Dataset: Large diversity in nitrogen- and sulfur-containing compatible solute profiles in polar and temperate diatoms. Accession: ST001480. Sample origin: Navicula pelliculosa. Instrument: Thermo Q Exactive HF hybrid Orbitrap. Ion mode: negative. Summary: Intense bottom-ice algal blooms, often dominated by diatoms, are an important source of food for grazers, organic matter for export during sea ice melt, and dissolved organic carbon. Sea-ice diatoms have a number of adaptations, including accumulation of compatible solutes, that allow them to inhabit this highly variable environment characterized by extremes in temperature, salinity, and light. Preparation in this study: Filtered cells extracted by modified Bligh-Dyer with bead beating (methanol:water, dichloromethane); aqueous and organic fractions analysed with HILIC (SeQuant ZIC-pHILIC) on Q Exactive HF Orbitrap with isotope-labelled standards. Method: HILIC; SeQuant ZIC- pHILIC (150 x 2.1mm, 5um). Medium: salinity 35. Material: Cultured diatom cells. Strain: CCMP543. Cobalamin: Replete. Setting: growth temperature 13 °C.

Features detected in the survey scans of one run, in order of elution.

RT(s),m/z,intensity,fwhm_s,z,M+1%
1045,119.024,1.7e5,8,-,-
1045,228.089,1.2e5,8,-,-
1045,184.062,1.1e5,8,-,-
1046,280.906,1.3e5,42,-,-
1047,116.024,1.8e5,14,-,-
1050,113.035,1.6e5,25,-,-
1052,61.017,5.2e5,8,-,-
1052,72.008,1.8e5,15,-,-
1052,87.019,1.6e5,51,-,-
1055,61.017,5.0e5,8,-,-
1056,60.957,3.3e5,39,-,-
1056,115.039,1.3e5,18,-,-
1056,249.970,1.1e5,5,-,-
1057,214.080,2.3e5,17,-,-
1057,246.930,1.6e5,51,-,-
1057,140.046,8.7e4,7,-,-
1058,64.000,1.4e5,10,-,-
1058,137.940,1.3e5,25,-,-
1059,60.974,2.3e5,11,-,-
1059,114.935,1.3e5,40,-,-
1059,228.070,9.3e4,11,-,-
1060,171.067,6.5e5,5,-,-
1060,90.009,4.9e5,8,-,-
1060,146.072,3.2e5,10,-,-
1060,160.051,3.0e5,6,-,-
1060,119.024,2.9e5,7,-,-
1060,190.974,2.4e5,39,-,-
1060,146.035,2.3e5,8,-,-
1060,190.073,2.3e5,15,-,-
1060,89.013,2.1e5,8,-,-
1060,108.039,1.8e5,9,-,-
1060,96.969,1.3e5,24,-,-
1060,283.630,7.7e4,11,-,-
1061,133.051,5.1e5,4,-,-
1061,175.062,5.0e5,6,-,-
1061,150.066,4.9e5,5,-,-
1061,123.055,4.7e5,18,-,-
1061,186.078,4.5e5,6,-,-
1061,162.067,4.2e5,5,-,-
1061,189.078,3.4e5,5,-,-
